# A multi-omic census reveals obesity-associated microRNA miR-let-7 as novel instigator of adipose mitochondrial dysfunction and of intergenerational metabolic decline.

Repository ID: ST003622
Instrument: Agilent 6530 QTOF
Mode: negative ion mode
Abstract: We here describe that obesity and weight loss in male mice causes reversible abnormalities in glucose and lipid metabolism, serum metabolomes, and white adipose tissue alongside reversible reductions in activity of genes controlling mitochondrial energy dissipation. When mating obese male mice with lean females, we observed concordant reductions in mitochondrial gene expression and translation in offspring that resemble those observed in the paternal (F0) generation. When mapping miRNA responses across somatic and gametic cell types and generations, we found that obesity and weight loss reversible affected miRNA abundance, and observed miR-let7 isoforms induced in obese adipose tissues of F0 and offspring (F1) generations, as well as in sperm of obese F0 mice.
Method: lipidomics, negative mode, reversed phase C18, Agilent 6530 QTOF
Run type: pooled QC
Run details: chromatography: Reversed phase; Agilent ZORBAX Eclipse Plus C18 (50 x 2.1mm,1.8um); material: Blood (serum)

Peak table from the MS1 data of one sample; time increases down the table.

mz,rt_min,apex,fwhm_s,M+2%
203.028,2.62,1.1e3,3,-
549.324,2.62,1.1e3,7,-
627.019,2.63,2.0e3,18,-
551.035,2.63,1.7e3,18,-
121.037,2.63,1.2e3,3,-
323.224,2.63,2.8e3,6,-
216.939,2.63,2.3e3,16,-
374.999,2.63,1.8e3,4,-
621.002,2.63,1.3e3,22,-
709.024,2.63,1.1e3,16,-
242.225,2.64,3.1e3,6,-
752.514,2.64,1.4e3,6,-
983.015,2.64,1.2e3,59,-
336.224,2.64,1.1e3,4,-
269.248,2.65,1.5e3,16,-
221.009,2.65,1.5e3,6,-
306.035,2.65,1.3e3,4,-
337.232,2.66,1.9e3,3,-
160.978,2.67,1.1e3,2,-
300.015,2.67,1.3e3,22,-
158.942,2.68,2.0e3,17,-
671.272,2.69,2.3e3,5,-
337.226,2.69,2.1e3,3,-
305.217,2.69,1.9e3,5,-
217.167,2.70,1.1e3,4,-
202.034,2.71,1.1e3,3,-
545.018,2.72,2.3e3,56,-
734.503,2.72,2.2e3,5,-
397.231,2.72,1.9e3,27,-
223.146,2.72,1.2e3,6,-
283.036,2.72,1.2e3,6,-
778.529,2.72,2.4e3,5,-
306.030,2.72,1.6e3,5,-
305.220,2.73,2.1e3,30,-
381.234,2.73,1.3e3,23,-
497.292,2.73,1.2e3,3,-
773.483,2.74,1.2e3,12,-
335.039,2.74,1.2e3,22,-
523.365,2.75,1.6e3,6,-
319.233,2.75,1.2e3,24,-
